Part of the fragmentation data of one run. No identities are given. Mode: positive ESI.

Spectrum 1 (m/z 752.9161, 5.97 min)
204.0862 100
126.0545 21
186.0754 18
498.1814 17
168.0654 8
138.0542 8
205.0895 7
286.2120 7
290.0805 6
336.1281 5

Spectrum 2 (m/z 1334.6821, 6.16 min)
204.0860 100
498.1810 65
502.3877 52
336.1284 23
503.3917 18
116.0701 17
1334.6816 14
837.5104 14
499.1848 13
594.2032 12

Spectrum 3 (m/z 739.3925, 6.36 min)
204.0860 100
259.1647 47
126.0546 20
498.1806 16
186.0761 16
138.0545 11
205.0894 9
168.0649 8
336.1293 6
260.1681 6

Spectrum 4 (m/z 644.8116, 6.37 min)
204.0860 100
126.0545 31
186.0754 19
138.0545 16
168.0649 11
498.1814 10
205.0893 10
336.1281 9
144.0651 7
84.0446 3

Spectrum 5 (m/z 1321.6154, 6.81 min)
204.0859 100
498.1816 24
336.1283 15
186.0755 14
168.0649 12
205.0892 10
126.0544 9
138.0545 7
499.1846 5
528.1924 4

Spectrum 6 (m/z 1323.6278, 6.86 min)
204.0859 100
498.1810 31
336.1284 17
186.0755 14
168.0650 10
205.0893 9
126.0544 8
499.1846 7
138.0546 6
630.2240 4

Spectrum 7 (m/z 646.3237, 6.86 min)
204.0859 100
126.0545 30
186.0757 21
138.0544 14
168.0650 11
336.1286 11
498.1811 10
205.0894 9
144.0650 7
499.1851 2

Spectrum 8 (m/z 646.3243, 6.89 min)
204.0858 100
126.0545 29
186.0754 19
138.0543 14
168.0650 12
336.1283 10
498.1808 10
205.0891 8
144.0650 7
84.0444 3

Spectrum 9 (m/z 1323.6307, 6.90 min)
204.0858 100
498.1814 31
336.1286 17
186.0755 14
168.0648 10
126.0545 9
205.0893 9
499.1851 6
138.0544 6
630.2234 4

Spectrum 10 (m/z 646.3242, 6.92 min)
204.0859 100
126.0546 31
186.0754 20
138.0544 14
336.1284 11
168.0649 11
498.1808 10
205.0892 9
144.0649 6
97.0282 2

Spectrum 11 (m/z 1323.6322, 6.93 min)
204.0859 100
498.1815 28
336.1285 17
186.0755 15
168.0649 10
126.0546 9
205.0892 9
138.0545 6
499.1853 5
630.2233 4

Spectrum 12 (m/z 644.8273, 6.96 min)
204.0859 100
126.0545 32
186.0754 20
138.0543 15
168.0647 12
336.1283 11
498.1809 10
205.0892 8
144.0651 7
84.0444 3

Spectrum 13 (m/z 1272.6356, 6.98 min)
204.0863 100
498.1823 49
336.1288 29
594.2043 10
205.0892 10
499.1855 10
186.0757 10
630.2252 9
168.0651 8
126.0545 6

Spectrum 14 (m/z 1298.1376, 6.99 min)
204.0860 100
498.1817 48
336.1286 23
499.1849 13
205.0892 12
186.0759 10
168.0651 9
594.2034 8
630.2254 7
126.0545 6

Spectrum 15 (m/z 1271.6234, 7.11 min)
204.0858 100
498.1810 52
336.1283 27
186.0755 10
630.2238 10
594.2025 10
499.1846 9
168.0650 8
205.0894 7
126.0546 6

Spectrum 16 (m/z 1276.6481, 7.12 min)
204.0859 100
498.1811 35
336.1285 18
186.0754 15
168.0649 11
630.2236 10
205.0893 10
126.0546 10
499.1849 8
138.0545 7

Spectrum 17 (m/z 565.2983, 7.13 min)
204.0862 100
126.0545 32
138.0544 23
186.0760 22
336.1280 21
168.0650 15
144.0649 12
205.0887 7
177.1118 5
102.0668 5

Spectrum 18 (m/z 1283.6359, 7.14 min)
204.0860 100
498.1814 51
336.1285 25
186.0753 10
594.2031 9
630.2235 9
168.0650 9
499.1857 8
205.0894 7
126.0546 7

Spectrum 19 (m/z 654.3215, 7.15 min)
204.0861 100
126.0545 31
186.0756 19
138.0545 13
168.0650 11
336.1286 9
205.0896 9
498.1824 7
144.0655 5
423.3263 5

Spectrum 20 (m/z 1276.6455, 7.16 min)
204.0861 100
498.1815 32
336.1285 20
186.0755 16
168.0650 11
126.0545 9
630.2236 9
205.0894 9
138.0544 8
499.1852 7

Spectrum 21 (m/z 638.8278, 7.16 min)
204.0860 100
126.0544 31
186.0756 18
138.0544 14
336.1284 12
498.1818 11
168.0650 10
144.0650 7
205.0895 6
439.3204 3

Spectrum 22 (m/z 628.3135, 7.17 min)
204.0859 100
126.0544 34
186.0754 21
138.0543 15
168.0648 12
336.1281 12
498.1810 11
205.0893 9
144.0649 8
423.3251 5

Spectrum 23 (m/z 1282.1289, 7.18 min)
204.0859 100
498.1814 54
336.1285 27
499.1851 11
630.2236 10
186.0754 10
594.2026 10
205.0891 10
168.0650 9
126.0544 7

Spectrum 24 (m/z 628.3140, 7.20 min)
204.0856 100
126.0543 34
186.0752 21
138.0541 15
168.0647 12
336.1279 12
498.1807 11
205.0891 9
144.0648 7
423.3250 5

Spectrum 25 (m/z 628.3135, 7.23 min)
204.0858 100
126.0543 35
186.0753 21
138.0544 16
168.0647 12
336.1281 12
498.1813 10
205.0892 9
144.0648 8
423.3256 5

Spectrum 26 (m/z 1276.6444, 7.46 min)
204.0858 100
498.1808 34
336.1281 19
186.0753 15
630.2232 12
168.0648 11
205.0891 9
126.0543 9
138.0543 7
499.1845 7

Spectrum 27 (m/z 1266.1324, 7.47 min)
204.0858 100
498.1810 52
336.1280 26
186.0753 11
594.2018 10
499.1847 10
630.2232 10
168.0651 9
205.0892 9
126.0545 8

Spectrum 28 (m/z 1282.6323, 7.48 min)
204.0857 100
498.1812 51
336.1281 27
499.1849 11
186.0751 10
594.2026 10
205.0891 9
168.0648 9
630.2244 7
126.0544 7

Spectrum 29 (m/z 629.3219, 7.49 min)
204.0858 100
126.0543 30
186.0751 20
138.0543 14
336.1279 14
498.1812 12
168.0649 11
205.0891 9
144.0649 6
499.1837 3

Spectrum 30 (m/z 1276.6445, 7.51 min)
204.0858 100
498.1812 34
336.1283 18
186.0752 16
168.0649 11
630.2233 10
126.0544 10
205.0892 9
499.1850 8
138.0543 7

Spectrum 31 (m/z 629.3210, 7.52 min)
204.0859 100
126.0545 31
186.0756 20
138.0544 15
336.1285 13
168.0648 12
498.1813 12
205.0893 9
144.0651 7
84.0443 3

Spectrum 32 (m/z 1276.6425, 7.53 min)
204.0860 100
498.1815 34
336.1284 18
186.0755 15
168.0650 11
630.2241 10
126.0546 9
205.0894 9
499.1854 7
138.0545 7

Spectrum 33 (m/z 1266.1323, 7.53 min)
204.0861 100
498.1815 49
336.1287 25
186.0757 12
168.0649 9
499.1854 9
630.2235 9
594.2043 8
205.0896 8
126.0546 6

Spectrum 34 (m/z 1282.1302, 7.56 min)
204.0861 100
498.1824 50
336.1291 24
499.1857 10
186.0758 10
205.0896 10
594.2032 9
168.0655 8
126.0545 7
630.2250 6

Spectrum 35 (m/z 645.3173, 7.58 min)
204.0861 100
126.0545 30
186.0755 22
138.0543 16
168.0649 12
336.1289 12
498.1819 9
205.0896 9
144.0651 7
84.0443 3

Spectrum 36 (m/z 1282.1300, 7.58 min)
204.0862 100
498.1823 46
336.1289 22
186.0758 11
499.1855 11
205.0895 10
168.0651 8
594.2041 8
630.2241 7
126.0545 6

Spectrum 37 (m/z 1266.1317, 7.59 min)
204.0859 100
498.1818 50
336.1287 22
186.0756 12
499.1857 10
168.0651 9
205.0894 9
630.2250 8
594.2034 8
126.0545 7

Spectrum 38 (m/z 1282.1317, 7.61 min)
204.0861 100
498.1817 43
336.1286 23
499.1854 11
205.0894 10
186.0755 10
594.2029 8
168.0649 8
630.2246 7
126.0544 6

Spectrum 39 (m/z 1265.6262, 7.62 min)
204.0862 100
498.1819 46
336.1289 21
186.0759 11
594.2034 8
205.0903 7
168.0650 7
499.1848 7
630.2251 7
126.0545 6

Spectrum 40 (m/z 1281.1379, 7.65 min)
204.0862 100
498.1821 46
336.1288 25
499.1861 11
186.0757 9
205.0895 9
168.0650 9
594.2042 9
630.2259 9
126.0548 5

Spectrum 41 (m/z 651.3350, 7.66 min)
204.0860 100
126.0545 28
186.0755 19
138.0544 14
336.1286 12
498.1818 11
168.0648 11
437.3416 9
205.0897 9
144.0649 7

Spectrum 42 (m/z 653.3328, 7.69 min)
204.0859 100
126.0544 26
186.0754 19
138.0544 13
336.1286 12
437.3417 11
168.0649 11
498.1816 9
205.0891 9
144.0650 7

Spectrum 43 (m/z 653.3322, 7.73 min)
204.0859 100
126.0544 29
186.0755 20
138.0544 13
336.1286 12
168.0650 11
498.1815 10
205.0888 9
437.3413 8
144.0653 7

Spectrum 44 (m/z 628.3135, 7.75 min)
204.0858 100
126.0544 30
186.0753 20
138.0542 14
336.1282 14
168.0649 11
498.1813 11
205.0889 8
144.0652 7
499.1849 3

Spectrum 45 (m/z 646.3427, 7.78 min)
204.0861 100
126.0545 27
336.1287 25
186.0757 23
138.0545 15
168.0650 14
205.0894 9
144.0651 6
498.1821 5
97.0283 4

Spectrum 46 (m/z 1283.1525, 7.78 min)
204.0862 100
498.1820 54
336.1289 25
594.2033 11
499.1849 11
186.0758 10
630.2252 9
168.0650 9
205.0899 8
126.0547 7

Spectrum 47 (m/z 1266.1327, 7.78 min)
204.0861 100
498.1822 53
336.1285 26
594.2037 11
630.2252 11
499.1855 9
186.0756 9
168.0650 9
205.0891 6
126.0547 6

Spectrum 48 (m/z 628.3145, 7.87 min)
204.0860 100
126.0544 32
186.0754 20
138.0544 14
336.1284 12
168.0650 12
498.1813 11
205.0895 10
144.0647 7
468.1718 3

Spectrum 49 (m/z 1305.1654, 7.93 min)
204.0859 100
498.1817 30
528.1926 19
336.1285 17
186.0754 9
205.0893 8
168.0651 8
366.1391 8
594.2028 7
126.0544 6

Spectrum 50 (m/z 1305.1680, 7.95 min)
204.0858 100
498.1813 32
336.1283 18
528.1912 17
205.0897 10
186.0756 9
168.0648 9
366.1386 7
499.1858 7
126.0547 6

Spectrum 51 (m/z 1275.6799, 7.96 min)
204.0858 100
498.1812 29
336.1283 15
186.0754 14
168.0647 12
126.0545 10
205.0894 9
630.2236 8
138.0544 7
499.1848 6

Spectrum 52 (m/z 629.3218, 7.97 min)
204.0856 100
126.0542 28
186.0751 19
138.0542 15
498.1809 14
168.0646 12
336.1284 11
205.0894 9
144.0648 7
309.2565 3

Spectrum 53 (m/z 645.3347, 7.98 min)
204.0859 100
126.0544 29
186.0752 19
138.0541 13
168.0645 11
528.1909 10
205.0892 9
366.1388 7
144.0644 6
336.1292 3

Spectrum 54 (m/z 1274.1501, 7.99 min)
204.0858 100
498.1812 37
336.1285 21
528.1920 12
186.0755 11
168.0653 9
205.0892 8
499.1848 7
126.0543 7
594.2029 7

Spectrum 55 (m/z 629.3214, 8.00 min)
204.0859 100
126.0544 32
186.0754 21
138.0543 17
168.0649 13
498.1812 12
336.1283 12
205.0894 9
144.0649 8
309.2576 3

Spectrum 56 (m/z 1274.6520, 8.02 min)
204.0859 100
498.1819 44
336.1286 22
186.0756 10
528.1923 9
205.0895 9
168.0649 9
594.2020 8
630.2259 7
126.0543 6

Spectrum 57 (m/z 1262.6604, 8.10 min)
204.0856 100
498.1804 45
336.1278 18
186.0751 18
630.2224 16
168.0645 13
499.1839 12
205.0889 12
126.0541 12
594.2017 9

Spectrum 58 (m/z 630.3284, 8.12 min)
204.0854 100
126.0541 29
186.0750 20
336.1278 15
138.0539 14
498.1805 13
168.0644 11
205.0889 9
144.0644 6
499.1842 3

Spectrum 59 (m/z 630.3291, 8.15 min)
204.0857 100
126.0543 27
186.0753 18
336.1281 15
498.1809 14
138.0542 13
168.0647 10
205.0892 9
144.0648 6
427.3565 3

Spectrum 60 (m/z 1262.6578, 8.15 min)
204.0858 100
498.1810 44
336.1282 19
186.0753 17
630.2236 16
168.0647 13
126.0543 11
205.0890 10
499.1846 10
594.2027 9

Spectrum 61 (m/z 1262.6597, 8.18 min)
204.0857 100
498.1809 41
336.1280 18
186.0752 16
630.2235 14
168.0647 12
126.0542 11
205.0891 10
499.1844 9
138.0541 8

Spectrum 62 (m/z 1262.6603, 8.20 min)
204.0858 100
498.1812 41
336.1282 16
186.0752 15
630.2236 15
168.0648 11
126.0544 10
205.0891 9
499.1847 9
138.0542 8

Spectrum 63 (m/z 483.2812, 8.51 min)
204.0857 100
126.0542 35
138.0542 32
186.0750 23
144.0648 15
168.0649 15
205.0894 10
300.1069 6
311.2729 4
84.0442 4

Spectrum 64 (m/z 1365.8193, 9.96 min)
247.0806 100
229.0700 19
127.0384 13
248.0841 11
187.0595 9
683.4151 7
169.0492 7
419.3307 6
437.3412 4
109.0276 4

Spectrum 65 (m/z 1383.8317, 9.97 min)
247.0805 100
229.0698 20
437.3415 12
127.0381 12
248.0843 11
187.0596 9
683.4160 9
419.3312 8
169.0488 7
455.3520 5

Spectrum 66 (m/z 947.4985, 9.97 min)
247.0807 100
127.0383 31
437.3412 23
229.0703 20
493.1551 15
187.0591 14
169.0491 12
455.3515 11
248.0841 10
229.1949 10

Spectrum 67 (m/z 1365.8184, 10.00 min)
247.0807 100
229.0702 19
127.0382 16
248.0842 12
187.0592 9
169.0483 7
419.3312 7
683.4163 7
437.3420 5
175.1473 4

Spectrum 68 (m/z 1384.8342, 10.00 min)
247.0807 100
229.0701 19
127.0383 14
437.3415 12
248.0843 11
187.0596 10
683.4151 9
419.3304 8
169.0487 7
455.3517 6

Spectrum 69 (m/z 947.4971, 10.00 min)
247.0808 100
127.0385 31
437.3412 24
229.0702 23
187.0591 15
493.1556 15
169.0486 12
455.3520 11
248.0844 11
229.1948 11

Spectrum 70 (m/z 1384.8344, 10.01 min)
247.0801 100
229.0695 19
127.0383 14
248.0834 11
437.3409 10
187.0590 9
683.4141 8
169.0486 8
419.3303 7
455.3512 4

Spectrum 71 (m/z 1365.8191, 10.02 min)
247.0802 100
229.0692 21
127.0380 14
248.0836 12
187.0595 11
683.4149 9
169.0487 6
419.3310 6
437.3403 4
109.0276 4

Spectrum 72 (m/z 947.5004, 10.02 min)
247.0801 100
127.0381 34
229.0696 24
437.3404 23
169.0484 17
493.1541 16
187.0590 15
248.0835 12
455.3504 11
229.1941 10

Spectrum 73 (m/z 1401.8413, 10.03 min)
247.0802 100
437.3412 15
229.0699 15
455.3515 14
127.0381 13
248.0840 10
187.0598 8
701.4258 7
205.0696 6
191.1786 5

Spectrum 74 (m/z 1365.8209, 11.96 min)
247.0807 100
229.0701 19
127.0385 14
248.0844 10
187.0597 8
169.0489 7
419.3302 6
683.4166 6
437.3419 5
493.1554 3

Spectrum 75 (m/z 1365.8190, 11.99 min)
247.0809 100
229.0703 17
127.0383 14
248.0846 11
187.0599 8
169.0490 7
419.3307 6
683.4161 6
437.3417 5
109.0278 4

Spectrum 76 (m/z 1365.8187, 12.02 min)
247.0804 100
229.0701 18
127.0385 13
248.0840 10
187.0597 8
169.0489 8
683.4171 6
419.3299 5
437.3416 4
109.0282 4

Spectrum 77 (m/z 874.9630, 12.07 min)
247.0806 100
229.0700 28
419.3310 21
127.0385 21
297.2199 13
169.0491 12
437.3412 12
289.0920 10
187.0601 7
248.0847 5

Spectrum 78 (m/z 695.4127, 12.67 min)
247.0809 100
127.0384 34
229.0707 16
248.0842 13
169.0486 12
431.3312 11
109.0279 8
187.0597 8
103.0390 7
241.1582 6

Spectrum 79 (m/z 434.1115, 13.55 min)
434.1114 100
432.1127 78
352.1870 52
353.1899 12
128.0706 6

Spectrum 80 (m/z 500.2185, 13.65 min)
118.0860 100
500.2205 17
498.2220 17
119.0886 9
480.2112 5
466.1956 5
116.0702 4
482.2098 4

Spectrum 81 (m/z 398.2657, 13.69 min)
398.2662 100
104.0703 18
396.3098 10
118.0860 8
378.3003 5

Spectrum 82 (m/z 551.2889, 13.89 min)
551.2897 100
533.2792 92
534.2828 29
535.2811 8
104.0703 6

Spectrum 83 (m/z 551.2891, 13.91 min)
551.2898 100
533.2798 93
534.2829 32
535.2823 8
104.0702 4

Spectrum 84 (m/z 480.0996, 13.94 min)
480.1006 100
352.1878 25
353.1903 5
154.0496 5

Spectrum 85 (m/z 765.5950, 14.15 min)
394.2923 100
395.2958 21
184.0728 12
707.4134 3
396.2981 3
331.1022 2
328.2839 2
247.0810 2
762.6013 2
104.0701 2

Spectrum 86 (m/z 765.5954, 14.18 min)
394.2926 100
395.2959 23
184.0728 19
331.1020 9
707.4135 7
169.0493 7
328.2845 6
419.3313 6
127.0382 6
104.0703 5

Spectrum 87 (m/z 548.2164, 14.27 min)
533.2794 100
548.2168 37
546.2197 33
466.2920 10
534.2827 7
467.2942 3

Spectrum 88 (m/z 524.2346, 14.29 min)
118.0857 100
522.2188 26
442.2916 6
119.0874 6
492.2095 5
506.2265 5
508.2236 4
91.0542 4
494.2095 3
116.0706 3

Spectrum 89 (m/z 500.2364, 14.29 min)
118.0857 100
500.2367 18
482.2263 6
484.2250 6
119.0881 5
468.2106 5
470.2067 4
116.0702 3
104.0704 3

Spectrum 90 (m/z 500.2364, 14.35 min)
118.0857 100
500.2358 15
484.2245 6
468.2100 4
482.2268 4
470.2086 4
119.0866 4
104.0698 4

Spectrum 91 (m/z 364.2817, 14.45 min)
364.2825 100
362.2659 28
154.0493 16
348.2524 6
128.0699 6
104.0709 5
172.0593 5

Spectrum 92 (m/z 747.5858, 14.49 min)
420.3083 100
421.3118 24
184.0728 17
422.2891 7
350.2664 5
408.3083 3
351.2695 2
423.2915 1
185.0766 1

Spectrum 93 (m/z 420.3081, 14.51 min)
420.3086 100
104.0704 9

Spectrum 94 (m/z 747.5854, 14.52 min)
420.3089 100
421.3122 26
184.0731 20
422.2892 6
350.2672 6
408.3092 2
351.2702 1
423.2930 1

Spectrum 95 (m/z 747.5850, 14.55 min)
420.3085 100
184.0730 38
421.3123 23
422.2888 12
350.2668 7
423.2926 3
408.3103 2
185.0767 2
204.0865 2
168.0785 2

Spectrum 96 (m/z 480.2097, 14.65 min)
118.0856 100
154.0492 14
480.2098 11
128.0699 10
119.0872 7
338.2107 5
172.0599 5
187.1472 5
105.0697 5
91.0540 5

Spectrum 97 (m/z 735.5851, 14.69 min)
408.3078 100
184.0724 41
104.0701 31
409.3112 23
366.2996 20
367.3029 10
350.2669 6
368.2787 6
368.3109 4
185.0756 4

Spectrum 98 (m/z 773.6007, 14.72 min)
408.3075 100
388.2816 26
409.3112 24
184.0726 8
389.2847 6
386.3262 3
118.0860 3
410.3140 3
104.0702 2
328.2845 2

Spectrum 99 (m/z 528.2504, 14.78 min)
118.0857 100
528.2497 18
526.2511 18
119.0872 6
510.2406 5
508.2412 5
104.0702 5
116.0698 4
496.2235 4
494.2254 3

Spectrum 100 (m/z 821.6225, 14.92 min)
436.3025 100
408.3077 32
437.3061 25
409.3116 7
438.3051 4
365.2655 4
184.0728 4
104.0702 2
376.2811 2
118.0856 1

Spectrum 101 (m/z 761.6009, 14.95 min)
408.3075 100
184.0726 23
409.3108 21
376.2813 8
410.3146 3
118.0859 2
377.2851 2
204.0861 1
185.0760 1
324.2529 1

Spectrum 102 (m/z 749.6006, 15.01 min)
408.3077 100
184.0727 33
409.3112 22
364.2817 12
118.0860 3
410.3145 3
746.6047 3
365.2848 2
747.6060 2
185.0758 2

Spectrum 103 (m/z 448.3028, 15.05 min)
448.3022 100
104.0703 4
388.2829 3
114.0543 1
140.0342 1
446.3243 1

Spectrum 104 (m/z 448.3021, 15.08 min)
448.3024 100
104.0708 5
388.2827 2
446.3240 2
114.0548 2

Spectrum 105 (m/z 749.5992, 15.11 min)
408.3075 100
409.3112 24
184.0725 12
364.2816 8
104.0702 4
410.3141 3
365.2851 2
118.0859 1
746.6058 1
392.3157 1

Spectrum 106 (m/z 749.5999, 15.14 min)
408.3076 100
409.3110 22
184.0724 18
104.0701 11
364.2815 7
392.3154 4
410.3146 3
354.2990 2
414.2980 2
746.6044 2

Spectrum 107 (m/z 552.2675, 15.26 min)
118.0857 100
552.2682 21
119.0886 5
534.2580 5
520.2418 4
536.2550 4
104.0705 4
522.2402 3
116.0704 3
535.2604 2

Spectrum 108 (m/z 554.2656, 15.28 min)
118.0857 100
554.2659 19
552.2673 18
119.0881 6
534.2577 4
536.2567 4
104.0702 4
522.2397 4
520.2409 3
116.0704 3

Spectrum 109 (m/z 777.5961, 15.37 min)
436.3025 100
434.3231 86
437.3059 26
435.3266 24
184.0725 7
364.2815 4
438.3052 4
376.2816 4
422.3241 3
104.0703 3

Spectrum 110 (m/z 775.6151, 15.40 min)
436.3024 100
434.3232 54
437.3060 22
435.3268 14
184.0724 6
376.2816 4
364.2816 3
422.3237 2
104.0702 2
438.3083 1

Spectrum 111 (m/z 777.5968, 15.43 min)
436.3025 100
437.3058 26
434.3232 15
376.2814 4
435.3267 4
438.3083 4
184.0726 2
364.2817 1
377.2851 1

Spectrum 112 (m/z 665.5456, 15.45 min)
342.2996 100
104.0702 92
343.3029 22
105.0735 4
324.2526 3
344.3062 2
310.2735 2

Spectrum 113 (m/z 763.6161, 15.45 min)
422.3232 100
423.3271 23
184.0728 12
364.2812 5
424.3304 3
365.2846 1

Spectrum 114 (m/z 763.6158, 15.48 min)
422.3234 100
423.3268 24
184.0726 15
364.2813 6
424.3303 3
365.2846 1

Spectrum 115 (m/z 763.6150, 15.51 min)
422.3230 100
423.3264 25
184.0725 16
364.2814 5
424.3300 3
104.0702 1
365.2852 1
185.0755 1

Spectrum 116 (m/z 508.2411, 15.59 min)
118.0857 100
128.0699 13
154.0493 11
119.0875 6
172.0596 5
91.0541 4
384.2525 4
105.0697 3
366.2417 3
104.0703 3

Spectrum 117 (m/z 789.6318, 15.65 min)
422.3233 100
423.3266 25
390.2973 12
184.0727 4
424.3294 3
391.3006 3
450.3187 2
104.0703 1

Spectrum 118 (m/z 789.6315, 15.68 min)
422.3233 100
423.3268 25
390.2973 12
184.0724 3
424.3295 3
391.3004 3
450.3182 2
104.0704 1

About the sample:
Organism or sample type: Melophlus (sponge)
Preparation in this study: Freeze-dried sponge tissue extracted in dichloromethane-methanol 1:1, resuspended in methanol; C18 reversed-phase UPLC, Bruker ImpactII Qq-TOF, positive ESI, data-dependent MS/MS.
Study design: Marine sponges of many genera from several tropical locations were profiled by LC-MS/MS to study bromotyrosine alkaloids and their link to the microbiome. The design is observational, comparing sponge genera, with technical replicate injections per specimen.
This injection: method: C18 reversed phase, positive ESI, Bruker ImpactII Qq-TOF; setting: Guam; extract: dichloromethane-methanol (1:1); material: frozen sponge tissue
Project: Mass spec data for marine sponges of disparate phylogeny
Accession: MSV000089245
